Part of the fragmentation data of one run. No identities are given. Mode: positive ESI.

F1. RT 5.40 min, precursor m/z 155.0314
pk 123.0028 100
pk 155.0313 58
pk 136.9300 30
pk 137.0069 17
pk 95.0075 16
pk 122.9678 10
pk 122.9298 8
pk 139.9543 8
pk 136.9534 6
pk 118.9203 6
pk 84.9590 5
pk 136.9722 5
pk 113.0167 4
pk 137.9734 4
pk 90.9047 3
pk 62.9821 3
pk 134.9407 3
pk 145.9551 2
pk 119.0167 2

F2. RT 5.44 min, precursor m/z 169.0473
pk 136.9303 100
pk 118.9204 100
pk 119.0075 33
pk 96.9952 31
pk 67.0547 22
pk 123.0079 19
pk 120.9560 13
pk 56.9654 11
pk 134.9375 7
pk 100.9533 6
pk 125.0260 5
pk 137.0179 5
pk 120.9854 5
pk 108.9911 3
pk 151.0152 3
pk 122.9436 3
pk 67.0749 3
pk 90.9023 2
pk 72.0891 2
pk 118.9710 2
pk 163.0112 1
pk 136.9745 1

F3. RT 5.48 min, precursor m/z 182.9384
pk 182.9376 100
pk 136.9309 38
pk 151.0366 22
pk 136.9778 20
pk 164.9870 13
pk 147.9402 12
pk 150.8786 11
pk 150.9218 9
pk 136.9550 7
pk 154.8962 6
pk 165.0127 5
pk 150.9895 5
pk 166.9236 4
pk 150.8572 3
pk 178.8563 2
pk 74.0761 1
pk 137.0396 1

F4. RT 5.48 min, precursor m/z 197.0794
pk 84.9596 100
pk 139.0048 87
pk 116.0689 77
pk 197.0799 73
pk 132.9031 64
pk 167.0049 49
pk 146.9597 44
pk 133.0244 43
pk 152.8657 41
pk 153.0246 40
pk 148.9630 38
pk 74.9341 37
pk 178.9042 29
pk 147.0179 26
pk 179.0667 25
pk 162.0524 23
pk 164.9372 22
pk 164.9678 20
pk 179.1229 19
pk 162.0639 15
pk 106.9790 14
pk 116.9910 10

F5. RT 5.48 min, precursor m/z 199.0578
pk 199.0582 100
pk 166.9607 15
pk 180.9740 2
pk 180.9412 1
pk 180.9126 1

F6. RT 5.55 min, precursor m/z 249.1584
pk 249.1572 100
pk 198.9294 22
pk 171.0331 18
pk 84.9574 16
pk 230.9565 14
pk 170.9179 11
pk 188.9179 11
pk 196.9020 11
pk 212.9457 10
pk 74.0688 9
pk 174.8798 9
pk 184.8758 9
pk 185.0141 7
pk 186.9311 7
pk 189.0460 6
pk 172.8670 6
pk 178.9494 6
pk 55.0160 6
pk 182.9358 5
pk 56.9653 5
pk 216.9409 5
pk 88.0751 5

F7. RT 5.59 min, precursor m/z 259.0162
pk 84.9977 100
pk 150.9716 76
pk 141.0033 38
pk 169.0151 36
pk 143.0277 27
pk 151.0049 24
pk 155.0016 22
pk 169.9892 21
pk 133.9804 20
pk 84.9607 20
pk 78.9837 18
pk 194.8617 17
pk 124.9916 17
pk 152.9865 17
pk 103.0063 15
pk 112.9900 12
pk 170.0233 12
pk 197.0101 11
pk 216.1406 10
pk 101.0082 9
pk 122.9751 8
pk 176.9989 8

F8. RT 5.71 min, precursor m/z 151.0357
pk 103.0154 100
pk 133.0258 21
pk 119.0110 16
pk 88.9980 12
pk 136.1140 11
pk 101.0083 10
pk 86.9535 10
pk 58.9524 8
pk 104.9906 8
pk 120.9532 7
pk 151.0359 7
pk 100.9290 7
pk 134.9412 7
pk 139.0065 6
pk 94.9595 6
pk 88.9602 5
pk 84.9591 5
pk 60.9844 5
pk 71.9541 4
pk 88.9125 4
pk 82.9441 4
pk 55.0552 4

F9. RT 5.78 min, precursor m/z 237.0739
pk 84.9609 100
pk 184.8844 40
pk 130.8867 36
pk 160.8996 32
pk 192.9420 32
pk 190.9407 28
pk 173.0246 23
pk 162.9485 22
pk 126.9851 18
pk 142.9840 17
pk 204.8924 14
pk 218.9365 13
pk 193.1208 11
pk 202.9638 11
pk 130.9668 11
pk 205.0533 10
pk 172.9368 6
pk 205.1331 6
pk 186.8265 6
pk 205.9427 3
pk 162.9699 3
pk 204.9166 3

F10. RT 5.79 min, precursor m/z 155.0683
pk 95.0088 100
pk 118.9207 57
pk 124.9593 43
pk 123.0027 34
pk 90.9048 28
pk 136.9294 22
pk 92.9933 22
pk 74.9314 21
pk 127.1332 19
pk 84.9599 14
pk 102.9445 13
pk 76.9969 13
pk 90.9802 11
pk 62.9817 10
pk 106.9541 8
pk 58.9523 6
pk 80.9907 3
pk 118.9762 1
pk 95.0483 1
pk 125.0176 1

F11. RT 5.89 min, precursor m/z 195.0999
pk 84.9599 100
pk 195.0982 26
pk 144.9090 18
pk 147.0204 15
pk 148.9570 10
pk 162.9063 9
pk 142.9440 7
pk 164.1082 7
pk 134.9422 6
pk 132.9509 6
pk 150.8660 6
pk 118.9434 5
pk 130.9473 5
pk 101.9392 5
pk 99.0534 4
pk 98.9835 4
pk 173.0493 4
pk 106.9617 4
pk 177.8923 4
pk 119.0107 4
pk 163.0147 4
pk 58.0643 3

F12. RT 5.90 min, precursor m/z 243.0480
pk 178.8958 100
pk 192.9374 97
pk 179.0042 79
pk 153.0468 74
pk 224.9198 61
pk 74.9316 58
pk 80.9460 48
pk 196.9158 43
pk 197.0570 43
pk 84.9569 37
pk 210.9373 34
pk 179.8819 27
pk 179.0398 22
pk 167.0364 20
pk 119.0826 18
pk 184.9597 17
pk 152.8840 10
pk 80.9678 4

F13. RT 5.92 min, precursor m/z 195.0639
pk 84.9594 100
pk 147.0206 37
pk 130.9673 28
pk 162.9547 24
pk 56.9632 17
pk 102.9719 14
pk 150.8699 14
pk 76.9277 14
pk 59.0697 13
pk 130.9434 11
pk 164.1153 11
pk 148.9557 10
pk 139.0158 10
pk 142.9496 10
pk 165.9350 9
pk 121.9488 8
pk 180.1290 7
pk 136.0488 7
pk 176.9913 6
pk 128.9091 5
pk 138.9599 5
pk 133.0020 4

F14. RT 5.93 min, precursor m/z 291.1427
pk 259.1145 100
pk 291.1416 42
pk 220.8816 18
pk 204.9054 15
pk 219.8893 15
pk 229.8646 12
pk 213.8766 12
pk 229.9097 11
pk 240.8833 11
pk 251.8439 11
pk 226.9062 10
pk 145.0187 10
pk 222.9186 9
pk 260.9878 8
pk 235.0480 8
pk 231.0502 8
pk 262.8555 7
pk 273.0946 7
pk 155.9503 6
pk 234.8529 6
pk 60.0789 6
pk 176.8932 6

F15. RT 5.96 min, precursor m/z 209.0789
pk 209.0791 100
pk 172.9544 45
pk 156.9575 33
pk 172.9358 29
pk 124.0357 25
pk 162.8933 20
pk 166.9427 12
pk 144.9205 10
pk 58.0666 10
pk 84.9618 10
pk 190.8528 9
pk 176.9571 8
pk 191.9327 8
pk 176.9003 7
pk 122.8742 4
pk 167.0685 3
pk 124.0823 2
pk 157.0192 1

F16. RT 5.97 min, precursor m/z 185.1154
pk 136.9836 100
pk 122.9690 79
pk 152.9800 65
pk 74.9318 37
pk 139.0069 33
pk 166.9927 28
pk 120.9525 24
pk 112.9697 24
pk 126.9336 20
pk 185.1132 18
pk 154.9787 17
pk 156.8888 17
pk 88.9519 14
pk 139.9273 13
pk 170.8515 13
pk 86.9551 12
pk 153.0032 11
pk 136.9320 9
pk 123.0242 8
pk 180.9091 8
pk 154.9134 7
pk 127.0030 7

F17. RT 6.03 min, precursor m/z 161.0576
pk 68.9818 100
pk 138.9103 43
pk 103.0133 39
pk 97.9357 35
pk 98.9513 33
pk 85.0247 31
pk 56.9412 29
pk 134.9457 28
pk 84.9590 25
pk 130.8821 22
pk 111.0441 17
pk 129.0034 15
pk 96.9721 14
pk 116.9316 13
pk 104.9939 12
pk 97.0123 10
pk 70.0629 6
pk 58.0902 5
pk 98.9761 3
pk 103.0695 3
pk 138.9665 2
pk 132.9857 2

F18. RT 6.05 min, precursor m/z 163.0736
pk 130.9657 100
pk 163.0744 41
pk 84.9601 37
pk 116.9859 24
pk 130.9986 9
pk 144.9812 7
pk 128.9476 2
pk 153.9251 2
pk 133.0051 2
pk 117.0551 2
pk 134.9693 1
pk 102.9671 1

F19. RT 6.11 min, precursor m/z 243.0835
pk 84.9605 100
pk 243.0862 66
pk 178.9290 54
pk 72.0441 51
pk 224.9113 46
pk 178.8802 36
pk 182.9148 34
pk 174.9860 27
pk 153.0251 27
pk 136.9312 26
pk 180.8606 25
pk 224.8580 22
pk 178.9140 22
pk 137.0609 19
pk 100.9707 18
pk 166.9357 16
pk 138.9706 15
pk 139.0249 15
pk 83.0203 15
pk 206.9733 14
pk 139.0043 12
pk 196.9104 12

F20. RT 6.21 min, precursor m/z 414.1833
pk 301.0992 100
pk 188.0154 39
pk 265.1221 20
pk 152.0389 5
pk 282.8328 2
pk 338.0519 2
pk 302.1039 2
pk 255.0555 2
pk 360.8554 2
pk 377.9395 2
pk 154.9709 1
pk 360.8346 1
pk 364.2181 1
pk 345.8902 1
pk 332.9754 1

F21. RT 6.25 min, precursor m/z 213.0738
pk 180.9137 100
pk 213.0725 93
pk 84.9605 81
pk 83.0458 65
pk 134.9404 33
pk 69.0154 32
pk 136.9667 30
pk 119.0110 29
pk 133.0057 27
pk 152.9001 21
pk 122.9670 17
pk 163.0300 12
pk 137.9769 9
pk 193.8935 7

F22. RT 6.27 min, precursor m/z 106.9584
pk 74.9313 100
pk 59.0076 67
pk 75.0026 63
pk 88.9526 30
pk 89.0199 14
pk 77.0180 9
pk 78.9824 5
pk 103.9403 4
pk 59.0307 3
pk 75.0756 2
pk 75.0374 1

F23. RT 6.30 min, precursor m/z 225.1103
pk 225.1090 100
pk 192.9374 34
pk 84.9603 33
pk 207.0203 24
pk 146.9361 22
pk 188.8956 18
pk 207.1028 12
pk 160.9411 11
pk 164.8965 10
pk 206.9738 8
pk 194.9596 6
pk 183.2245 1

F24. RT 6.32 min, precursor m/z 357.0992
pk 321.1230 100
pk 277.0966 16
pk 233.0714 11
pk 206.9057 4
pk 239.0902 4
pk 259.0860 3
pk 100.9908 3
pk 215.0619 3
pk 253.0654 2
pk 268.9674 2
pk 303.1122 2
pk 130.1558 2
pk 231.0553 2
pk 324.8676 1
pk 194.8594 1
pk 321.0799 1
pk 312.9890 1
pk 176.9877 1
pk 189.0424 1
pk 320.9855 1

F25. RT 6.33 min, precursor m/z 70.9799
pk 71.0493 100
pk 70.9801 17
pk 71.0884 4
pk 71.0041 1

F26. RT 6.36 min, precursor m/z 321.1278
pk 277.0961 100
pk 189.0439 74
pk 321.1312 62
pk 233.0686 29
pk 303.1415 23
pk 203.0578 19
pk 284.8791 15
pk 145.0174 12
pk 276.1570 12
pk 124.9913 10
pk 209.0520 10
pk 59.0469 10
pk 289.9139 9
pk 100.9893 9
pk 167.0328 9
pk 242.9141 9
pk 284.8130 8
pk 270.9106 8
pk 303.1084 8
pk 201.0082 8
pk 185.8978 7
pk 253.8953 6

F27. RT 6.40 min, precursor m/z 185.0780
pk 136.9835 100
pk 122.9697 46
pk 166.9937 36
pk 120.9542 30
pk 84.9599 25
pk 152.9784 22
pk 166.9566 12
pk 154.9530 11
pk 170.9910 11
pk 85.0651 8
pk 140.0007 7
pk 178.9122 6
pk 71.0484 5
pk 153.0351 4
pk 74.9293 3
pk 156.8876 3
pk 107.0732 3
pk 148.9979 2
pk 88.9481 2
pk 140.9522 2
pk 137.0457 1

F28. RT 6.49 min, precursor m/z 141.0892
pk 76.9272 100
pk 118.9357 35
pk 82.9352 31
pk 58.9511 20
pk 79.0148 18
pk 76.9979 10
pk 88.9141 8
pk 55.0172 8
pk 94.0602 5
pk 82.9659 2
pk 76.9572 2

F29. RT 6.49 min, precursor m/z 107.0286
pk 74.9307 100
pk 75.0017 78
pk 59.0066 76
pk 89.0163 26
pk 88.9510 20
pk 70.9795 13
pk 58.9678 12
pk 77.0149 10
pk 78.9517 5
pk 74.9616 2
pk 75.0314 1
pk 78.9211 1
pk 98.0855 1
pk 88.9841 1
pk 80.0032 1

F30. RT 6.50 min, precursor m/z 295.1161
pk 295.1150 100
pk 207.0995 32
pk 292.6781 18
pk 276.9072 12
pk 238.8741 10
pk 139.0027 10
pk 177.0961 10
pk 136.9502 9
pk 219.9352 8
pk 249.1177 8
pk 226.9617 8
pk 162.0395 7
pk 263.0061 7
pk 259.0989 6
pk 154.1193 6
pk 136.9270 6
pk 258.9476 5
pk 226.8731 5
pk 212.9407 5
pk 230.9549 5
pk 189.0474 4
pk 84.9592 4

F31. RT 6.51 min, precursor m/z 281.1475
pk 281.1462 100
pk 230.9566 21
pk 212.9436 15
pk 198.9310 11
pk 230.9106 8
pk 151.0038 8
pk 184.9059 7
pk 120.9530 6
pk 244.9712 5
pk 216.9434 5
pk 85.0616 4
pk 184.8273 3
pk 221.8506 3
pk 254.1208 3
pk 244.9236 3
pk 244.8781 3
pk 263.1210 2
pk 217.9625 2
pk 165.0190 2
pk 253.1474 2
pk 223.0945 1
pk 189.0035 1

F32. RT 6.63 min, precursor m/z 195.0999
pk 84.9593 100
pk 195.1010 35
pk 133.0057 30
pk 119.0079 23
pk 118.9488 21
pk 142.0273 21
pk 154.8921 16
pk 147.0170 15
pk 86.9536 12
pk 136.0460 10
pk 148.9543 10
pk 162.9974 9
pk 177.1476 8
pk 58.0645 8
pk 121.0258 8
pk 120.9537 7
pk 180.9833 6
pk 174.8782 4
pk 121.0082 3
pk 125.0096 2
pk 147.0402 2
pk 177.9135 2

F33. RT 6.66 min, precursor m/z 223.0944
pk 84.9593 100
pk 172.9327 75
pk 170.9203 67
pk 190.9060 64
pk 146.9181 47
pk 204.9801 39
pk 190.9526 37
pk 130.8867 33
pk 152.9789 27
pk 186.9679 26
pk 158.9795 26
pk 186.9361 24
pk 91.0523 21
pk 169.0182 20
pk 154.9567 18
pk 124.0999 17
pk 147.0447 15
pk 123.0437 12
pk 162.9076 11
pk 155.8928 11
pk 205.2326 11
pk 114.0107 7

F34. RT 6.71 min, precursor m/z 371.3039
pk 371.3011 100
pk 194.8600 23
pk 278.8640 22
pk 334.9001 19
pk 233.0714 16
pk 293.8782 16
pk 294.8192 15
pk 227.1766 15
pk 289.8731 15
pk 241.0558 12
pk 60.0450 11
pk 305.0582 10
pk 251.0906 9
pk 317.8389 9
pk 306.9643 8
pk 334.8651 8
pk 316.8727 8
pk 320.8943 7
pk 302.8418 7
pk 128.1060 7
pk 214.9178 6
pk 299.8382 6

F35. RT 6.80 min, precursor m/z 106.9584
pk 74.9311 100
pk 77.0174 85
pk 106.9580 56
pk 75.0018 21
pk 97.9604 14
pk 89.0213 9
pk 88.9519 8
pk 59.0074 8
pk 89.0792 3
pk 77.0501 2

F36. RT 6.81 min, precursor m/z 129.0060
pk 97.0044 100
pk 79.0136 39
pk 68.9819 38
pk 84.9603 32
pk 56.9411 27
pk 85.0120 21
pk 76.9975 20
pk 96.9401 9
pk 72.9382 8
pk 83.0079 7
pk 54.9454 7
pk 109.0242 5
pk 67.0154 5
pk 100.9348 5
pk 100.9528 5
pk 69.0726 4
pk 118.9220 3
pk 125.9753 2
pk 120.0783 2
pk 93.0690 2
pk 55.0541 1

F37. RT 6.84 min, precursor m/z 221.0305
pk 145.0142 100
pk 84.9605 51
pk 149.9159 16
pk 202.9041 10
pk 75.0230 9
pk 98.9720 9
pk 188.9526 8
pk 152.9487 6
pk 112.9843 6
pk 188.8998 5
pk 100.9894 4
pk 144.9296 4
pk 160.9884 4
pk 174.8783 3
pk 159.0233 3
pk 170.9257 3
pk 74.9307 3
pk 184.9597 3
pk 157.0141 2
pk 203.1571 2
pk 202.9328 1
pk 149.9501 1

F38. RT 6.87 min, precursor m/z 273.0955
pk 273.0941 100
pk 169.0180 29
pk 83.9984 21
pk 204.9106 18
pk 99.0810 12
pk 230.8962 10
pk 226.9784 10
pk 182.9736 10
pk 169.8958 9
pk 84.9591 9
pk 74.9285 7
pk 209.0448 7
pk 224.8830 6
pk 155.0518 5
pk 124.9524 4
pk 188.1035 4
pk 213.1080 4
pk 255.1027 4
pk 164.9856 4
pk 194.9191 4
pk 202.9341 4
pk 165.0589 3

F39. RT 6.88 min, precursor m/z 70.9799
pk 70.9799 100
pk 53.0376 13
pk 59.3503 5
pk 63.4869 3
pk 56.9628 3

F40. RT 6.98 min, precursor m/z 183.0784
pk 161.0650 100
pk 139.0516 79
pk 183.0763 60
pk 117.0358 31
pk 145.0170 28
pk 133.0262 22
pk 100.9914 20
pk 103.0165 17
pk 95.0242 16
pk 130.0481 16
pk 136.9297 15
pk 74.9319 14
pk 118.9208 13
pk 143.0020 11
pk 84.9595 11
pk 97.0666 9
pk 152.0595 9
pk 56.9658 8
pk 119.0068 8
pk 137.0242 7
pk 109.0389 6
pk 146.9724 6

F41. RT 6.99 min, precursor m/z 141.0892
pk 79.0136 100
pk 76.9286 89
pk 109.0228 67
pk 78.9646 33
pk 107.0078 28
pk 76.9969 25
pk 95.0104 23
pk 122.9399 23
pk 118.9189 16
pk 89.0139 14
pk 96.9947 11
pk 122.9667 6
pk 67.0533 3
pk 79.0460 3
pk 82.8821 2
pk 122.9129 2
pk 107.0337 2
pk 109.0782 1

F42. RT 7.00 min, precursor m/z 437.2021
pk 437.1991 100
pk 375.1807 16
pk 329.8076 14
pk 293.1527 12
pk 419.1885 11
pk 288.8941 10
pk 266.1333 10
pk 80.9494 9
pk 419.8555 5
pk 393.1764 5
pk 265.1527 5
pk 219.1449 4
pk 379.1297 4
pk 173.0647 4
pk 354.8238 4
pk 349.1763 4
pk 376.1806 3
pk 391.1411 3
pk 213.0722 3
pk 419.1335 3
pk 212.9914 3
pk 366.8534 3

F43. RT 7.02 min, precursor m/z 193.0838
pk 134.9373 100
pk 84.9589 80
pk 128.9613 47
pk 129.9626 45
pk 107.0054 24
pk 99.0797 22
pk 174.9794 4
pk 134.9848 2

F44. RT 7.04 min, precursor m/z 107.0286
pk 75.0015 100
pk 74.9308 86
pk 59.0067 48
pk 89.0191 31
pk 88.9585 23
pk 78.9836 20
pk 77.0159 17
pk 78.9238 7
pk 76.1006 2
pk 74.9639 1
pk 75.9008 1
pk 79.0317 1

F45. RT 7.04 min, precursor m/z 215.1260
pk 215.1257 100
pk 136.9331 65
pk 84.9594 36
pk 140.9158 22
pk 170.9268 14
pk 196.9898 10
pk 123.0132 10
pk 95.9463 9
pk 152.9519 8
pk 95.0472 5
pk 142.9370 5
pk 168.9640 4
pk 91.0547 4
pk 139.1428 4
pk 169.0815 3
pk 158.9268 3
pk 136.9949 1
pk 152.9812 1

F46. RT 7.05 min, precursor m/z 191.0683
pk 84.9584 100
pk 86.0263 47
pk 154.9752 44
pk 121.9522 38
pk 128.9447 37
pk 147.9063 27
pk 89.0149 23
pk 96.9519 20
pk 74.9309 16
pk 130.0322 16
pk 107.0058 16
pk 100.9893 16
pk 136.9436 15
pk 134.9364 12
pk 69.0397 10
pk 56.9391 5
pk 126.9653 4
pk 86.0677 2

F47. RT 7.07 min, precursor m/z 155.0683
pk 95.0088 100
pk 90.9041 30
pk 84.9581 24
pk 106.9525 20
pk 76.9969 20
pk 92.9914 19
pk 90.9791 17
pk 118.9204 15
pk 136.9309 15
pk 123.0073 11
pk 122.9272 10
pk 124.9640 10
pk 90.9495 10
pk 138.9278 9
pk 82.9626 7
pk 102.9958 6
pk 123.0234 5
pk 95.0512 3
pk 124.9406 2
pk 119.9610 2
pk 74.9305 2
pk 123.1363 1

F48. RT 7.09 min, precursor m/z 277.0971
pk 277.0977 100
pk 244.9158 58
pk 217.9217 31
pk 244.8780 29
pk 180.9427 28
pk 260.9118 22
pk 230.9802 22
pk 244.8531 21
pk 115.0068 17
pk 258.9535 15
pk 226.8897 13
pk 217.0943 12
pk 267.9627 11
pk 230.9326 10
pk 214.9178 6
pk 258.9284 5
pk 260.0225 5
pk 231.0647 5
pk 268.0010 3
pk 245.0196 3
pk 101.9141 3
pk 143.9259 2

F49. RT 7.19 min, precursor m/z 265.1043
pk 265.1036 100
pk 140.9984 13
pk 201.0069 10
pk 179.1374 9
pk 190.0824 6
pk 214.8999 5
pk 261.8695 5
pk 245.8961 5
pk 204.8799 5
pk 172.8878 4
pk 84.9600 4
pk 218.8936 4
pk 170.9292 3
pk 229.0608 3
pk 160.0010 3
pk 214.9331 2
pk 177.0867 1
pk 233.0338 1

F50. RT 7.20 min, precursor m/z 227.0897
pk 84.9592 100
pk 152.9274 41
pk 119.0162 32
pk 227.0882 32
pk 169.8938 28
pk 194.9388 25
pk 180.8945 18
pk 208.9681 18
pk 208.8227 17
pk 194.9939 14
pk 209.0144 13
pk 141.1171 11
pk 176.9431 10
pk 148.9572 8
pk 194.9736 8
pk 166.9389 7
pk 190.9386 6
pk 85.0285 5
pk 119.1395 5
pk 208.8779 5
pk 180.9127 5
pk 144.9284 4

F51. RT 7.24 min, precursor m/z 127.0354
pk 127.0355 100
pk 109.0229 46
pk 95.0078 17
pk 98.9350 9
pk 110.9433 7
pk 85.9620 5
pk 57.0312 3
pk 70.9866 3
pk 94.9724 2
pk 109.9348 1
pk 80.0234 1
pk 109.8672 1
pk 98.9899 1
pk 95.0463 1

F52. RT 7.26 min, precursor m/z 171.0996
pk 122.9686 100
pk 171.0967 52
pk 83.0874 42
pk 121.0039 34
pk 90.9950 15
pk 82.9818 15
pk 58.9588 15
pk 116.9310 14
pk 138.9658 13
pk 139.9236 12
pk 152.9774 10
pk 138.9338 8
pk 107.0849 8
pk 124.9049 6
pk 82.9912 3

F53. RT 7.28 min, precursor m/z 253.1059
pk 125.0248 100
pk 253.1046 96
pk 216.9424 77
pk 220.9208 70
pk 188.9098 66
pk 200.8793 60
pk 184.8330 57
pk 193.0850 54
pk 191.0493 52
pk 234.9335 52
pk 190.9401 42
pk 207.0307 40
pk 179.0621 36
pk 235.0913 36
pk 84.9615 35
pk 174.9519 35
pk 139.0084 33
pk 147.0674 31
pk 81.0541 24
pk 206.9025 23
pk 200.9018 22
pk 189.0036 21

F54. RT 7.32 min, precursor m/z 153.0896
pk 88.9523 100
pk 105.0084 33
pk 120.9546 26
pk 121.0047 24
pk 135.0243 19
pk 95.0035 17
pk 122.9672 12
pk 106.9519 12
pk 92.9919 11
pk 93.0321 11
pk 102.9441 9
pk 67.0525 9
pk 136.9267 8
pk 104.9582 8
pk 84.9592 8
pk 103.0129 8
pk 110.9376 7
pk 72.9860 7
pk 120.9101 6
pk 126.9706 5
pk 112.9683 5
pk 90.9918 4

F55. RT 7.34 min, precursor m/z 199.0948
pk 84.9605 100
pk 166.9606 58
pk 181.0173 55
pk 148.9563 50
pk 109.0505 38
pk 120.9528 37
pk 150.9634 32
pk 138.9607 32
pk 166.9828 31
pk 134.9435 26
pk 74.9288 24
pk 181.0731 22
pk 109.0637 21
pk 162.9784 20
pk 122.9390 20
pk 121.9513 20
pk 122.9705 17
pk 136.9830 16
pk 124.9368 14
pk 131.0017 14
pk 118.9725 13
pk 181.9080 13

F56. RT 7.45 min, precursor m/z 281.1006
pk 281.0999 100
pk 230.9558 28
pk 223.0939 25
pk 212.9480 24
pk 216.9419 24
pk 198.9320 24
pk 226.9332 13
pk 124.9909 12
pk 109.0667 10
pk 218.9053 9
pk 58.0648 9
pk 237.1067 8
pk 226.9568 8
pk 263.0865 7
pk 216.9126 7
pk 263.0133 7
pk 186.8985 6
pk 182.9330 6
pk 227.0317 6
pk 202.9990 6
pk 84.9586 5
pk 193.0815 4

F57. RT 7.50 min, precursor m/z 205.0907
pk 161.0648 100
pk 154.9753 86
pk 205.0903 81
pk 183.0780 56
pk 56.9638 24
pk 89.0604 21
pk 84.9609 21
pk 189.0431 19
pk 145.0175 18
pk 168.9910 15
pk 139.0514 15
pk 73.0140 11
pk 100.9917 11
pk 124.9612 9
pk 146.0170 8
pk 138.9779 7
pk 171.9640 7
pk 82.9811 6
pk 172.9398 5
pk 175.0192 4
pk 172.9837 4
pk 161.1110 3

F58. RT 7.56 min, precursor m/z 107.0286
pk 107.0280 100
pk 74.9307 49
pk 77.0160 28
pk 60.9853 5
pk 88.9891 3
pk 95.0777 3
pk 89.0619 2
pk 88.9513 2
pk 75.0589 2
pk 75.9093 1
pk 50.9139 1
pk 77.0476 1
pk 74.9716 1

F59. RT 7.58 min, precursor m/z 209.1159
pk 147.0173 100
pk 84.9609 80
pk 190.9650 42
pk 190.9440 28
pk 176.9665 27
pk 104.9908 22
pk 158.9053 18
pk 88.9517 12
pk 145.0051 9
pk 164.9411 8
pk 148.9256 5
pk 176.9477 4
pk 172.9352 3

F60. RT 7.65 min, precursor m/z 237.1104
pk 84.9591 100
pk 56.9630 70
pk 192.9437 69
pk 170.9354 55
pk 192.1380 46
pk 237.1101 46
pk 162.0939 45
pk 190.9394 42
pk 218.9355 41
pk 160.8995 37
pk 117.0544 36
pk 202.9550 35
pk 121.0268 30
pk 204.9850 29
pk 172.9332 27
pk 192.9680 23
pk 162.8594 22
pk 130.8843 21
pk 121.0630 20
pk 204.9586 18
pk 191.0009 17
pk 100.9528 17

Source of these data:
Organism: Mus musculus
MS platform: 6545 Q-TOF LC/MS
Sample: treatment: ARDS, sham treatment; material: bronchoalveolar lavage fluid; latitude and longitude as deposited: 40.00 N, 83.02 W; health: ARDS; extract: chloroform-methanol-water (1:3:1)
Dataset: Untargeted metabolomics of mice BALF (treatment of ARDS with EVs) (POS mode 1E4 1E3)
